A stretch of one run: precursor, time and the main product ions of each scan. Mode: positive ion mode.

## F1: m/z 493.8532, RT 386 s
low (up to 10%) at m/z 86.0993	159.0090	219.0710	322.2442	395.1836.
mid (10 to 50%) at m/z 104.1074	125.0001	185.0754	478.3247.
high (over 50%) at m/z 184.0734.

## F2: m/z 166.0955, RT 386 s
low (up to 10%) at m/z 80.0922	125.0872	144.0027	148.0904	152.0570	162.0062.
mid (10 to 50%) at m/z 81.0766	84.9577.
high (over 50%) at m/z 124.0869	166.0963.

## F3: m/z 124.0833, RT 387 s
low (up to 10%) at m/z 84.0499	108.0433.
high (over 50%) at m/z 124.0868.

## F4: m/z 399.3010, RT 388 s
high (over 50%) at m/z 139.0998	147.0543	197.0101	249.0425	283.2515	333.9463	343.1170	343.2312	366.9919	377.0121.

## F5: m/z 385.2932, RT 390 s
low (up to 10%) at m/z 84.0803	125.0191	170.8558	272.0238	323.1958	332.0518	361.0334	365.3229	373.2182.
high (over 50%) at m/z 385.2923.

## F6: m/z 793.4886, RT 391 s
low (up to 10%) at m/z 86.0862	355.2446	701.1335	789.5211.
mid (10 to 50%) at m/z 337.0430	559.8937	689.4330	747.4843	790.5383.
high (over 50%) at m/z 793.4857.

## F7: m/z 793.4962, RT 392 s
low (up to 10%) at m/z 211.1478	233.1526	285.1111	337.1063	634.3192	772.0527.
mid (10 to 50%) at m/z 355.2645	747.4819	789.5322.
high (over 50%) at m/z 793.4927.

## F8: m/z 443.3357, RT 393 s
low (up to 10%) at m/z 136.0112	242.1090	272.9263	277.0384	345.2293	357.2328	358.3048	424.3389.
mid (10 to 50%) at m/z 441.2559.
high (over 50%) at m/z 443.3361.

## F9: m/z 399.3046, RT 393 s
low (up to 10%) at m/z 88.0394	101.0753	149.0582	163.1133	239.2325	337.1017	380.2916	397.2979.
mid (10 to 50%) at m/z 85.0310.
high (over 50%) at m/z 399.3084.

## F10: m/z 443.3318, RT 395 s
low (up to 10%) at m/z 122.0234	195.9685	226.8561	259.0398	339.2059	395.8787	419.7277	423.2063	441.3867.
high (over 50%) at m/z 443.3341.

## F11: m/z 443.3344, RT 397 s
low (up to 10%) at m/z 88.0759	92.9806	137.0579	195.1458	233.7355	329.8623	385.2273	403.1454	423.3535.
high (over 50%) at m/z 443.3380.

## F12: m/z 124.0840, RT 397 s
low (up to 10%) at m/z 82.0645	107.0597.
high (over 50%) at m/z 124.0863.

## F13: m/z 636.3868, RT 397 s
low (up to 10%) at m/z 195.1716	199.0200	262.0110	628.6135.
mid (10 to 50%) at m/z 252.1718	285.3144	337.1549	338.1107	633.3893.
high (over 50%) at m/z 337.1036.

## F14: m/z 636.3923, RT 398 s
low (up to 10%) at m/z 161.0212	290.0769	319.1484	408.9781	557.3058	611.0638	633.1926.
mid (10 to 50%) at m/z 80.9475	338.1059.
high (over 50%) at m/z 337.1045.

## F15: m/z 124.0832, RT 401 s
low (up to 10%) at m/z 84.9600	96.0509	107.0607.
high (over 50%) at m/z 124.0866.

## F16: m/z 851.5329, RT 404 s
low (up to 10%) at m/z 326.2966	508.2320	644.0205	805.5436	806.5310	846.5923	847.5657	848.5754.
mid (10 to 50%) at m/z 807.5182.
high (over 50%) at m/z 851.5326.

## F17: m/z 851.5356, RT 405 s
low (up to 10%) at m/z 284.1600	325.2298	370.3010	377.2678	504.3022	785.0746	820.3241.
mid (10 to 50%) at m/z 805.5308	806.5359.
high (over 50%) at m/z 851.5351.

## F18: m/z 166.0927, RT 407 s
low (up to 10%) at m/z 150.0687.
mid (10 to 50%) at m/z 125.0700	125.0920	126.0704	143.9949.
high (over 50%) at m/z 124.0870.

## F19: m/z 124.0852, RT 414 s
low (up to 10%) at m/z 83.0612	84.0468.
high (over 50%) at m/z 124.0863.

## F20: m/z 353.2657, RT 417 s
low (up to 10%) at m/z 120.0582	131.0875	181.0789	199.1512	213.8644	233.0150.
mid (10 to 50%) at m/z 239.0994	299.2366	331.3085.
high (over 50%) at m/z 353.2623.

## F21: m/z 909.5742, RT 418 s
low (up to 10%) at m/z 337.7240	365.1511	381.2578	581.1791	698.4195	863.5753	877.2433	905.6444	907.5253.
high (over 50%) at m/z 909.5780.

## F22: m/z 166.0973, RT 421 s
low (up to 10%) at m/z 84.9588	107.0526	125.0810	148.0918	148.9500.
high (over 50%) at m/z 124.0867	166.0998.

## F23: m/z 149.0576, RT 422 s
low (up to 10%) at m/z 91.0540	106.0311	118.9188.
mid (10 to 50%) at m/z 105.0336.
high (over 50%) at m/z 149.0599.

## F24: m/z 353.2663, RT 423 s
low (up to 10%) at m/z 89.0394	143.0531	184.0721	320.0346	349.0061	351.1828	351.2103.
mid (10 to 50%) at m/z 313.2921	331.3096.
high (over 50%) at m/z 353.2656.

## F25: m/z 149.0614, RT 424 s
low (up to 10%) at m/z 80.9467	91.0550	109.0792.
mid (10 to 50%) at m/z 105.0328.
high (over 50%) at m/z 149.0585.

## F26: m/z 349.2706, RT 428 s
low (up to 10%) at m/z 127.0754	175.0339	189.1714	213.1253	231.0230	319.1998	329.2156	347.1855	347.1999.
high (over 50%) at m/z 349.2709.

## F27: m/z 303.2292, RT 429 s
low (up to 10%) at m/z 196.0589	203.1193	221.1465	276.1210	285.0851	301.2333.
mid (10 to 50%) at m/z 124.0924	220.8851	301.1627.
high (over 50%) at m/z 303.2319.

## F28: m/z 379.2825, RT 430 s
low (up to 10%) at m/z 165.0748	187.8068	195.1239	206.8276	293.1720	337.1744	337.2036	338.2002	345.1762.
high (over 50%) at m/z 379.2814.

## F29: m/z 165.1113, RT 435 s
low (up to 10%) at m/z 85.0414	99.0538	123.0866	124.0608	138.0883	149.0770	150.0312.
mid (10 to 50%) at m/z 148.0887	165.1151.
high (over 50%) at m/z 124.0862.

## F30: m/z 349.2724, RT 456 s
low (up to 10%) at m/z 89.0612	111.0858	113.1327	192.0564	268.1124	294.8565	306.0922	310.0190	347.2040.
high (over 50%) at m/z 349.2725.

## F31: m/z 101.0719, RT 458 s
low (up to 10%) at m/z 83.0912.
high (over 50%) at m/z 101.0708.

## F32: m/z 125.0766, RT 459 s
mid (10 to 50%) at m/z 84.0819	108.0625	115.9654	116.9376.
high (over 50%) at m/z 83.0610	107.0562.

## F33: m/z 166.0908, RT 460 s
low (up to 10%) at m/z 83.0618	106.0613	107.0898	120.0814	125.0708	148.0885	148.1122	151.0101.
mid (10 to 50%) at m/z 125.0905.
high (over 50%) at m/z 124.0863.

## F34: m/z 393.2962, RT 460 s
low (up to 10%) at m/z 128.9547	164.9831	177.0916	185.1354	290.1018	325.2140	332.1272	377.3378.
mid (10 to 50%) at m/z 337.1067.
high (over 50%) at m/z 393.3002.

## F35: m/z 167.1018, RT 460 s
low (up to 10%) at m/z 82.0259.
mid (10 to 50%) at m/z 83.0614	85.0444	123.0894	125.0726	125.0932	125.9858	150.0451	150.0677.
high (over 50%) at m/z 124.0878.

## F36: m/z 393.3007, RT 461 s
low (up to 10%) at m/z 225.8674	265.1116	327.2203	350.7900	391.1437	391.2168.
mid (10 to 50%) at m/z 80.9503	305.2448	337.1023.
high (over 50%) at m/z 393.2956.

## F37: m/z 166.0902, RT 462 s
low (up to 10%) at m/z 84.0584	85.0373	92.0540	108.0034	110.0712	123.0936	125.0720	135.0693.
mid (10 to 50%) at m/z 148.0862.
high (over 50%) at m/z 124.0866.

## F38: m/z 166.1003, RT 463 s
low (up to 10%) at m/z 107.0555	121.0789	123.0548	125.0635	125.0905	126.0956	148.0839	150.0729.
high (over 50%) at m/z 124.0876	166.0979.

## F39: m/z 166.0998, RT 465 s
low (up to 10%) at m/z 81.0436	82.0279	84.9535	107.0645	124.8605	125.0760	148.0856	149.0635.
high (over 50%) at m/z 124.0868	166.0970.

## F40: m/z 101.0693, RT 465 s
low (up to 10%) at m/z 84.0900	98.0109.
mid (10 to 50%) at m/z 83.0854.
high (over 50%) at m/z 101.0709.

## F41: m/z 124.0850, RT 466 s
low (up to 10%) at m/z 83.0592	84.0638	107.0595	115.9668	116.9443.
high (over 50%) at m/z 124.0871.

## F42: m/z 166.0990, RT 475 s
low (up to 10%) at m/z 83.0628	124.0585	125.0767	138.1026	141.0649	147.0955	148.0886	149.0233.
high (over 50%) at m/z 124.0862	166.0979.

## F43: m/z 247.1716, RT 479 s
low (up to 10%) at m/z 148.1182	165.1117	187.0644	189.1091	189.9971	230.1350.
mid (10 to 50%) at m/z 125.0953	206.1426	247.1710.
high (over 50%) at m/z 124.0875.

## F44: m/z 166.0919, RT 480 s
low (up to 10%) at m/z 85.0396	123.0583	125.0817	126.0638	149.0920.
high (over 50%) at m/z 124.0879.

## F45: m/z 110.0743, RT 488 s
low (up to 10%) at m/z 96.0114	98.0141.
mid (10 to 50%) at m/z 106.0175.
high (over 50%) at m/z 97.0101	110.0712.

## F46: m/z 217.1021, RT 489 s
mid (10 to 50%) at m/z 90.9754	132.0841	171.9512	214.9402.
high (over 50%) at m/z 80.9500.

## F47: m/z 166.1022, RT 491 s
low (up to 10%) at m/z 83.0641	85.0408	107.0668	125.0721	125.0917	148.0863	150.0680	151.0152.
high (over 50%) at m/z 124.0866	166.0997.

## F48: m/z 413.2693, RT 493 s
low (up to 10%) at m/z 184.8858	190.0203	218.9215	288.2010	301.1384	329.8108	369.9615	411.2152.
mid (10 to 50%) at m/z 110.1063.
high (over 50%) at m/z 413.2725.

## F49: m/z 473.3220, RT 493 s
mid (10 to 50%) at m/z 218.1025	249.0686	305.1308	337.0994	362.1986	418.2603	471.3356.
high (over 50%) at m/z 361.1940	417.2571	473.3170.

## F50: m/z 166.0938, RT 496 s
low (up to 10%) at m/z 107.0601	123.0912	148.0894	149.0666.
mid (10 to 50%) at m/z 84.0466	125.0782.
high (over 50%) at m/z 124.0869.

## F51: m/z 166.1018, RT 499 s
low (up to 10%) at m/z 84.0434	85.0385	121.0525	125.0746	126.0693	148.0881	149.0913.
high (over 50%) at m/z 124.0882	166.0985.

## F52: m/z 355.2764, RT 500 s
low (up to 10%) at m/z 80.9442	90.9747	133.0996	141.1091	172.0833	192.1480	313.2849.
mid (10 to 50%) at m/z 353.1113	353.2624.
high (over 50%) at m/z 355.2789.

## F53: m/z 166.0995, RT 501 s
low (up to 10%) at m/z 107.0620	125.0721	148.0886	150.0691.
high (over 50%) at m/z 124.0875	166.0977.

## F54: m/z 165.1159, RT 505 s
low (up to 10%) at m/z 83.0612	121.0315	125.0668	138.0995	139.0363	147.0871	149.0828.
mid (10 to 50%) at m/z 148.0909	165.1132.
high (over 50%) at m/z 124.0881.

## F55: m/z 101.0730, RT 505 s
low (up to 10%) at m/z 83.0847	98.0058.
high (over 50%) at m/z 101.0713.

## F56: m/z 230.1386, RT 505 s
low (up to 10%) at m/z 121.1036	149.0739	167.1093	182.9720	190.9016.
mid (10 to 50%) at m/z 148.0870	150.0696	172.0838	184.8913.
high (over 50%) at m/z 230.1410.

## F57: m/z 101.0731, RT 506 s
low (up to 10%) at m/z 100.0746	100.9615	101.0985.
mid (10 to 50%) at m/z 100.1115	101.0529.
high (over 50%) at m/z 101.0726.

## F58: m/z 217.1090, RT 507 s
low (up to 10%) at m/z 82.9478	93.0467	106.0083	161.1068	177.1016	179.1257	188.1213	198.1005.
mid (10 to 50%) at m/z 80.9521.
high (over 50%) at m/z 217.1053.

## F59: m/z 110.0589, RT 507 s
mid (10 to 50%) at m/z 96.0113	106.0157.
high (over 50%) at m/z 88.0060	97.0112.

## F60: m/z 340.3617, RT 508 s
low (up to 10%) at m/z 80.9494	88.0765	128.1045	203.0555	319.1651	337.1144	338.2750.
mid (10 to 50%) at m/z 163.0757.
high (over 50%) at m/z 338.1108	340.3611.

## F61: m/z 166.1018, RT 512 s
low (up to 10%) at m/z 82.0241	84.0443	108.0596	109.0776	149.0713.
mid (10 to 50%) at m/z 83.0590	125.0842.
high (over 50%) at m/z 124.0871.

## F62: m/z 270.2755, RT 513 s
mid (10 to 50%) at m/z 101.0696	126.0621	135.0076	157.1200	169.0834	187.0862	190.0976	197.0768	254.1375.
high (over 50%) at m/z 230.1406.

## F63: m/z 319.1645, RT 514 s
low (up to 10%) at m/z 148.9399	151.0591	151.0892	271.0548	314.2081	317.1143	317.1399.
mid (10 to 50%) at m/z 184.8880	213.1108.
high (over 50%) at m/z 319.1688.

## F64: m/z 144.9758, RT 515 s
mid (10 to 50%) at m/z 131.9616.
high (over 50%) at m/z 121.9652.

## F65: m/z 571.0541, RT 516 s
low (up to 10%) at m/z 178.0017	282.2740	403.2055	496.8202.
mid (10 to 50%) at m/z 117.0788	175.1297	229.1482	337.1026	346.7859.
high (over 50%) at m/z 571.0500.

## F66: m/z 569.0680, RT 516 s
high (over 50%) at m/z 81.0296	195.9771	226.9540	244.1598	248.1715	337.1055	369.2322	409.2737	430.9113	566.5812.

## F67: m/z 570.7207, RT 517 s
low (up to 10%) at m/z 300.2864	302.2100	302.7100	371.2321.
mid (10 to 50%) at m/z 81.0320	117.0900	186.1247	215.1433	233.1741.
high (over 50%) at m/z 570.7167.

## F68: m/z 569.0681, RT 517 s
mid (10 to 50%) at m/z 95.0899	215.1387	216.9395	282.2795	371.7389	430.9143	567.3552.
high (over 50%) at m/z 186.1225	226.9521	429.2832.

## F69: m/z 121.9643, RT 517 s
low (up to 10%) at m/z 121.9453.
mid (10 to 50%) at m/z 122.0728.
high (over 50%) at m/z 121.9660	122.0971.

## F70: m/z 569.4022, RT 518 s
mid (10 to 50%) at m/z 184.8790	389.2435	486.6789	522.4847	567.2770.
high (over 50%) at m/z 117.0909	186.1197	215.1447	226.9476	313.2061.

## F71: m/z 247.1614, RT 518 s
low (up to 10%) at m/z 107.9627	125.0864	149.0912	165.1162	172.0830	206.1358.
mid (10 to 50%) at m/z 148.0874.
high (over 50%) at m/z 124.0866.

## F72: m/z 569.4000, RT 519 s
mid (10 to 50%) at m/z 247.8362.
high (over 50%) at m/z 81.0334	117.0904	158.9631	186.1165	226.9533	233.1734	244.1664	566.5615	567.3657.

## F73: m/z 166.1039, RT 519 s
low (up to 10%) at m/z 107.0602	112.1205	123.0931	137.0638	148.0799	150.0673	151.0100.
mid (10 to 50%) at m/z 125.0686	125.0856.
high (over 50%) at m/z 124.0870.

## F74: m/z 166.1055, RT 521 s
low (up to 10%) at m/z 78.0420	107.0591	123.0994	148.0887	149.0846.
high (over 50%) at m/z 124.0869.

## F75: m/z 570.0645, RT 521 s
mid (10 to 50%) at m/z 99.0793	233.1531	233.1790	504.4446	567.2634.
high (over 50%) at m/z 158.9647	186.1210	215.1459	283.2759	570.0569.

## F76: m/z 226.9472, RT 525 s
low (up to 10%) at m/z 126.0724	132.0652	143.9573	153.0651	158.9359	161.9718	171.0784.
mid (10 to 50%) at m/z 158.9631	184.2060.
high (over 50%) at m/z 90.9756.

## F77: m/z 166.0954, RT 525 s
low (up to 10%) at m/z 84.0435	107.0623	125.0480	125.0811	126.0771	149.0738.
high (over 50%) at m/z 124.0860	166.0970.

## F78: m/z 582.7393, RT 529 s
mid (10 to 50%) at m/z 81.0321	99.0804	175.1348	184.8881	186.1255	195.9725	344.8787.
high (over 50%) at m/z 117.0909	337.1068	399.9362.

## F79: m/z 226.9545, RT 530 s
low (up to 10%) at m/z 77.0369	123.0787	145.9565	147.9696	160.0879	161.9701	184.0305	189.0775.
mid (10 to 50%) at m/z 158.9642.
high (over 50%) at m/z 90.9756.

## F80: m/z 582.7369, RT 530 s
mid (10 to 50%) at m/z 87.0449	152.0119	278.8844	417.2813	467.9045.
high (over 50%) at m/z 117.0884	184.8875	215.1401	331.2271	535.5228.

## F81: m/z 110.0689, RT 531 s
low (up to 10%) at m/z 88.0071	93.0441	94.0663.
mid (10 to 50%) at m/z 106.0152.
high (over 50%) at m/z 97.0084	110.0712.

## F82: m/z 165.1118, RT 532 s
low (up to 10%) at m/z 107.0219	118.9761	122.0729	123.0921	124.0503	125.0693.
mid (10 to 50%) at m/z 107.0594	148.0863.
high (over 50%) at m/z 124.0862	165.1094.

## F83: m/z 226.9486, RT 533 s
low (up to 10%) at m/z 108.9879	122.9857	141.0002	143.9595	179.9081	182.8926	225.0971.
mid (10 to 50%) at m/z 158.9655	171.0056.
high (over 50%) at m/z 90.9767.

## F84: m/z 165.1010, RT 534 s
low (up to 10%) at m/z 104.9529	107.0601	120.0785	123.0530	126.0745	136.1013	147.0642.
mid (10 to 50%) at m/z 125.0726	148.0869.
high (over 50%) at m/z 124.0860.

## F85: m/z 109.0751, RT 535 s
low (up to 10%) at m/z 108.5163.
mid (10 to 50%) at m/z 108.0818.
high (over 50%) at m/z 109.0770.

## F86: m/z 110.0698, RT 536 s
low (up to 10%) at m/z 74.9355	78.9998	106.0131.
high (over 50%) at m/z 110.0719.

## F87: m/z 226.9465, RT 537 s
low (up to 10%) at m/z 161.9447	161.9684	166.0588	168.0373	176.0537	179.9808	204.0778	226.9462.
mid (10 to 50%) at m/z 158.9628.
high (over 50%) at m/z 90.9775.

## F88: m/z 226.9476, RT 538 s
low (up to 10%) at m/z 91.9798	105.0341	143.9584	161.9692	163.9623	168.1105	184.0910	199.1120.
mid (10 to 50%) at m/z 158.9651.
high (over 50%) at m/z 90.9767.

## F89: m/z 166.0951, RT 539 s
low (up to 10%) at m/z 83.0625	109.0764	120.0839	125.0811	148.0880.
high (over 50%) at m/z 124.0877	166.0964.

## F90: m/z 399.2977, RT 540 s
mid (10 to 50%) at m/z 147.0098	185.8940	234.0176	311.2698	323.1769	337.1130	352.8088	397.3370.
high (over 50%) at m/z 184.8882	397.2915.

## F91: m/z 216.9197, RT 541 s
mid (10 to 50%) at m/z 84.0794	90.9641	90.9770	148.9818	159.0643	189.1055	190.1355	199.0987	215.1181.
high (over 50%) at m/z 80.9490.

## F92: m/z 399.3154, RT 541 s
low (up to 10%) at m/z 187.1096	226.9470	249.0744	270.8782	284.8204	292.0491	339.1241	397.2907.
mid (10 to 50%) at m/z 184.8891.
high (over 50%) at m/z 399.3114.

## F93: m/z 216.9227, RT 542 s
mid (10 to 50%) at m/z 90.9745	134.0744	160.0880	164.1187	175.0880.
high (over 50%) at m/z 80.9464	177.1177.

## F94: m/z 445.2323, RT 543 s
low (up to 10%) at m/z 226.9489	247.9586.
mid (10 to 50%) at m/z 90.9748	171.0723	184.8898	331.9512	398.0737	399.2295	443.2303.
high (over 50%) at m/z 443.3349.

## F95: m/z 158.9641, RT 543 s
low (up to 10%) at m/z 91.9748	117.9573	133.0754.
mid (10 to 50%) at m/z 158.9656.
high (over 50%) at m/z 90.9763.

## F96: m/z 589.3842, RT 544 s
low (up to 10%) at m/z 170.0070	184.8925	226.9505	235.1377	235.9632	263.2476	331.1563	496.9051	587.3200.
high (over 50%) at m/z 587.5470.

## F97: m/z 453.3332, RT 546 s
low (up to 10%) at m/z 120.9911	188.0520	387.9630	451.2782.
mid (10 to 50%) at m/z 184.8909	187.0355	216.9280	252.8710	337.1021.
high (over 50%) at m/z 453.3313.

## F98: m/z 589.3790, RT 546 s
low (up to 10%) at m/z 103.0143	145.9315	184.8904	195.9694	242.8411	253.9274	337.1000	368.9495	587.4153.
high (over 50%) at m/z 587.5475.

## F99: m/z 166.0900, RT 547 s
low (up to 10%) at m/z 83.0620	148.0839.
mid (10 to 50%) at m/z 125.0715.
high (over 50%) at m/z 124.0864.

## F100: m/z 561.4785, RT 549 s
mid (10 to 50%) at m/z 90.9747	158.9675	226.9553	282.2745	310.3133	337.1076	515.3194	559.5182.
high (over 50%) at m/z 559.3824	561.4867.

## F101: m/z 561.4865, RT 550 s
mid (10 to 50%) at m/z 90.9803	216.9233	226.9492	310.3118	337.1031	365.1352	515.3224	559.5179.
high (over 50%) at m/z 559.3817	561.4894.

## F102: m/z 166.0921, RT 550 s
low (up to 10%) at m/z 84.0406	107.0570	125.0707	125.0890	125.1116	148.0833	149.0865	151.0104.
high (over 50%) at m/z 124.0859.

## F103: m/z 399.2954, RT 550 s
mid (10 to 50%) at m/z 160.9696	211.0950	226.9540	347.7060	352.2256	397.2175.
high (over 50%) at m/z 90.9767	265.9749	284.8094	397.3139.

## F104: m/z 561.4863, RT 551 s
low (up to 10%) at m/z 264.9662	281.3086.
mid (10 to 50%) at m/z 195.9724	282.2778	310.3098	515.3254	559.8812.
high (over 50%) at m/z 559.3793	559.5112	561.4895.

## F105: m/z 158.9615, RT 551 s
low (up to 10%) at m/z 157.0994	158.9606.
mid (10 to 50%) at m/z 135.9689.
high (over 50%) at m/z 90.9763.

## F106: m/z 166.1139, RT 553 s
low (up to 10%) at m/z 125.0842	148.0864.
high (over 50%) at m/z 124.0866.

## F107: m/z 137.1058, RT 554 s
low (up to 10%) at m/z 80.0495	109.0860	110.0586.
high (over 50%) at m/z 137.1060.

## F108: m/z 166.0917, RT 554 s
low (up to 10%) at m/z 84.0444	85.0376	109.0396	124.0628	148.0868.
mid (10 to 50%) at m/z 125.0691	125.0902.
high (over 50%) at m/z 124.0866.

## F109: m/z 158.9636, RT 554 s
low (up to 10%) at m/z 117.9472	119.0626	123.1177.
high (over 50%) at m/z 90.9759.

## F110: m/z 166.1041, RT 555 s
low (up to 10%) at m/z 84.0432	107.0607	125.0763	148.0846.
high (over 50%) at m/z 124.0868.

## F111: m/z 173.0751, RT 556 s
low (up to 10%) at m/z 90.0911	132.0633	159.0886.
mid (10 to 50%) at m/z 130.0588.
high (over 50%) at m/z 173.0764.

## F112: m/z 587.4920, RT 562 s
low (up to 10%) at m/z 90.9640	115.0740	149.0158	158.9624	195.9738	226.9461	585.3605.
mid (10 to 50%) at m/z 584.5016	585.4945.
high (over 50%) at m/z 587.5003.

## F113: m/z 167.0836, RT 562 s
low (up to 10%) at m/z 83.0615	84.0447	126.0759.
mid (10 to 50%) at m/z 125.0897.
high (over 50%) at m/z 124.0873.

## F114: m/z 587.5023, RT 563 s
low (up to 10%) at m/z 158.9611	195.9713	337.1164	363.1797	426.9044	583.9135.
mid (10 to 50%) at m/z 368.9504	494.8954	584.0770.
high (over 50%) at m/z 587.5109.

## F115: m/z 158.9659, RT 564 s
low (up to 10%) at m/z 98.0713	101.0021	131.0625.
mid (10 to 50%) at m/z 158.9639.
high (over 50%) at m/z 90.9768.

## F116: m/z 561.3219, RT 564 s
mid (10 to 50%) at m/z 90.9768	158.9686	226.9549	310.3038	515.3233	559.3083	559.4316.
high (over 50%) at m/z 559.3843	559.5218	561.3259.

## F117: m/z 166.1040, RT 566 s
low (up to 10%) at m/z 84.0438	107.0587	125.0748.
high (over 50%) at m/z 124.0864.

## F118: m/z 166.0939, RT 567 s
low (up to 10%) at m/z 83.0628	125.0444	125.0730	148.0841	149.0815.
high (over 50%) at m/z 124.0865	166.0972.

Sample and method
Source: Homo sapiens
Instrument: impact
Preparation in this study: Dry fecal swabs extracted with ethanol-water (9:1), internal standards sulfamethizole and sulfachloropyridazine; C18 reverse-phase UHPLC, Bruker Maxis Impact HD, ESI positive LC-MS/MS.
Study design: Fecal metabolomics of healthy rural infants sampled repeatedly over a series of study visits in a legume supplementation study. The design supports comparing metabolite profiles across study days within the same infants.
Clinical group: healthy
Time: day 24
Extract: ethanol-water (9:1)
Material: feces
Method: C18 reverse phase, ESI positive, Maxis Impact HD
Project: Malawi Legume Study
Keywords: Stool, metabolomics
Repository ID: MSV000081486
